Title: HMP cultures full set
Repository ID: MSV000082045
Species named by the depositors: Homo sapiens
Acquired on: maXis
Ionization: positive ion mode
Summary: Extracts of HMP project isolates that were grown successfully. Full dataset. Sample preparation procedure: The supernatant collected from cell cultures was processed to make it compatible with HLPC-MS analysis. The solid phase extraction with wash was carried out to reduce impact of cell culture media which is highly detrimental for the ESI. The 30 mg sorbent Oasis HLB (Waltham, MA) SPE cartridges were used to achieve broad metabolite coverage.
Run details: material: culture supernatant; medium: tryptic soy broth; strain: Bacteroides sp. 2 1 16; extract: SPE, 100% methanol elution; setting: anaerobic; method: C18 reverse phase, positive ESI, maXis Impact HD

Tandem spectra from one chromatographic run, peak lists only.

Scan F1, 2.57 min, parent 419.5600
230.022 100
337.089 31
365.075 27
155.020 22
217.047 17
213.003 15
399.045 13
245.032 12
183.077 11
120.033 9
252.035 9
127.036 8
231.025 7
338.091 6
86.062 6
133.007 6
366.078 5
240.077 3

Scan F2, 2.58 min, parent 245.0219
245.022 100
120.028 55
154.007 40
98.017 12
217.039 9
172.038 7
121.031 6
152.999 6
155.009 3
137.011 2
103.009 2

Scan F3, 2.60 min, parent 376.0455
229.047 100
376.045 28
120.024 20
217.031 18
245.013 18
230.049 10

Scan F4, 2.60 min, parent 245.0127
245.012 100
120.024 54
154.001 36
98.013 13
217.032 8
152.992 5
172.030 5
121.027 4
155.004 2
91.013 2

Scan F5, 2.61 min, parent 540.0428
215.034 100
200.041 68
228.023 21
86.054 19
183.060 14
155.041 13
326.046 13
216.036 13
211.041 10
316.032 8
308.046 8
201.043 8
141.033 7
183.023 7
537.043 6
229.041 6
409.040 6
418.036 6
195.017 5
427.044 5
312.041 4
125.992 4

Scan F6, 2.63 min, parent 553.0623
326.047 100
229.042 29
360.015 21
327.050 17
200.041 13
263.009 9
228.022 6
86.054 5
155.042 5
325.026 4
230.045 4
141.033 3

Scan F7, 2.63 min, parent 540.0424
215.033 100
200.041 51
86.053 27
183.060 18
228.021 18
211.041 16
326.047 14
216.034 13
229.041 10
155.042 10
195.017 9
183.022 8
294.038 7
316.031 7
201.027 7
409.039 7
427.043 7
308.046 6
84.003 6
116.014 5
141.034 5
537.034 5

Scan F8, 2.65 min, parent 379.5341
118.032 100
245.016 80
217.035 79
344.024 70
143.052 59
268.043 53
226.999 53
102.008 49
171.035 41
229.013 34
120.026 33
84.005 30
199.017 22
141.038 20
244.018 16
326.025 15
183.027 15
169.020 13
229.049 13
316.022 12
246.017 11
169.055 10

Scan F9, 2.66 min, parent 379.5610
217.050 100
118.041 89
143.062 79
344.050 70
120.034 67
227.015 63
245.035 58
102.015 47
229.067 40
86.064 39
229.028 39
171.045 34
244.036 31
268.059 29
199.032 24
147.019 22
246.036 20
116.026 20
253.057 19
183.042 18
84.012 17
193.056 17

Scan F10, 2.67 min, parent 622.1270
360.078 100
245.051 52
217.065 43
136.032 37
361.081 24
263.056 22
229.083 22
116.034 17
120.042 15
235.069 13
383.107 11
507.100 10
246.054 8
523.089 8
622.126 8
155.032 7
218.067 6
479.112 5
127.047 4
264.058 4
286.086 4
508.100 3

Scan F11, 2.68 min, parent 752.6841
215.071 100
653.156 57
340.053 35
226.047 34
229.082 30
749.104 24
654.158 21
453.103 20
530.131 17
635.150 14
638.149 14
183.091 14
216.073 12
636.140 12
198.061 12
316.088 11
173.074 11
326.104 11
344.072 10
588.114 10
750.108 9
86.069 9

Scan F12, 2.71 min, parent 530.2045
229.115 100
155.055 22
127.065 22
120.060 14
530.203 14
230.117 14
86.081 14
302.097 10
116.050 9
376.159 7
216.085 5
455.188 5
217.099 5
215.103 4
274.106 4
213.087 4
101.053 4
226.080 3
156.058 3
399.134 3

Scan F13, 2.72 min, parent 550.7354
230.090 100
136.061 29
155.065 21
365.181 19
235.120 18
217.112 14
337.189 13
231.092 11
245.103 10
326.172 10
263.111 9
213.065 9
183.130 8
120.067 6
127.073 6
133.048 6
116.059 6
229.130 6
252.110 5
86.087 5
360.156 4
366.183 4

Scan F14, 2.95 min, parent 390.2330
188.141 100
277.151 96
390.233 69
132.079 37
273.156 33
120.079 23
245.161 21
189.145 12
130.063 12
278.158 11
86.094 10
133.080 6
105.068 6
231.148 6
159.101 5
274.159 4
131.071 4
246.164 4
118.083 4
129.069 4
117.057 3

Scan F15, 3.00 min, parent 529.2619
255.111 100
227.116 78
283.106 55
130.064 45
229.152 26
256.114 16
380.158 13
284.109 11
228.118 11
381.160 4
131.066 4

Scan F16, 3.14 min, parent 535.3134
293.186 100
180.103 66
265.194 55
321.178 30
194.118 20
294.189 18
182.119 17
181.104 14
535.311 11
237.196 10
196.177 8
266.196 7
124.076 7
126.053 6
418.227 5
369.184 4
138.051 4
281.119 4
124.113 4
322.182 4
212.134 4
306.160 4

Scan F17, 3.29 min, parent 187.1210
175.059 100
167.089 90
128.020 88
159.022 76
175.091 66
172.799 64
144.989 50
77.006 48
118.080 48
81.071 46
118.064 38
159.975 38
165.025 36
147.072 34
145.112 26
156.035 26
95.089 24
177.004 22

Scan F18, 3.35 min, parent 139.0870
139.088 100
121.080 17
106.026 12
96.068 10
96.086 9

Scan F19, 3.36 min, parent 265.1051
265.106 100
95.086 12
251.102 10
155.105 9
120.086 8
153.102 8
146.064 7
169.128 7
225.036 7
223.101 7
159.035 5
193.018 4

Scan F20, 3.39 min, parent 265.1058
265.105 100
187.122 12
96.083 11
130.091 11
116.066 11
155.081 10
179.121 10
156.975 10
222.169 10
189.072 9
134.994 8
205.039 8
121.083 8
157.014 8
226.003 7
226.954 7
263.046 7
201.064 6
191.999 6

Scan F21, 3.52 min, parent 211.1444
211.146 100
114.091 12
183.151 12
86.098 11
98.063 8
138.131 6
184.154 5
155.154 5
154.097 4
83.072 4
138.115 4
100.099 3
160.069 3
142.064 3
154.072 3
102.969 2
110.061 2
79.088 2
98.050 2
167.156 2
97.991 2
140.153 2

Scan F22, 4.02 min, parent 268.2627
268.265 100
86.061 31
240.286 17
97.104 13
116.021 12
155.947 11
158.122 11
193.140 11
167.138 10
224.245 10
239.254 10
225.107 10
240.254 10
257.132 9
197.135 9
117.958 8
139.964 8
231.209 7
99.985 7
90.977 4

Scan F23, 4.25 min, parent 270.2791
270.281 100
252.267 13
211.141 10
256.979 8
151.030 8
158.154 7
197.147 7
215.059 7
125.985 7
188.824 7
95.088 6
209.087 6
184.119 6
197.082 5
211.099 5
234.042 5
82.076 5
230.002 5
209.065 5
170.085 5
248.020 5
229.122 4

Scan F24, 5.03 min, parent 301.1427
301.145 100
246.077 10
212.931 10
225.073 8
252.967 8
188.099 8
213.108 8
280.008 7
184.007 7
299.044 7
225.113 6
246.978 6
256.964 6
299.088 6
222.075 6
212.034 5
240.251 5
260.940 5
258.983 5

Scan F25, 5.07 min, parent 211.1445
211.146 100
86.097 20
98.062 13
183.155 13
114.092 11
138.124 11
199.070 5
115.094 5
102.967 5
169.124 5
190.999 5
123.042 4
169.076 4
180.077 4
163.125 4
82.058 4
169.064 4
185.155 4
87.100 4
127.102 3
76.969 3

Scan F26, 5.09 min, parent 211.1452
211.146 100
86.098 20
114.095 4
98.062 4
138.131 3
183.147 2
132.088 2
137.110 2
164.113 2
86.077 2
98.975 2
105.034 2
145.004 2
154.071 2
98.047 2
127.114 2
167.060 2
116.069 1
84.961 1
167.002 1
132.886 1
99.062 1

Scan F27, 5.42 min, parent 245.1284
245.132 100
120.080 44
181.093 17
225.055 14
98.060 14
90.958 13
153.063 13
192.009 10
212.144 10
130.066 9
161.965 9
199.030 8
206.034 8
201.004 8
154.055 8
217.128 8
230.963 8
121.087 7
114.919 6

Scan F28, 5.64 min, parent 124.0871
124.086 100
124.039 13
123.099 10
123.052 5

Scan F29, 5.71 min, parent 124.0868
124.089 100
84.962 18
113.965 11
99.947 9

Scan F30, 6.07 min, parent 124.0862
124.087 100
84.040 8
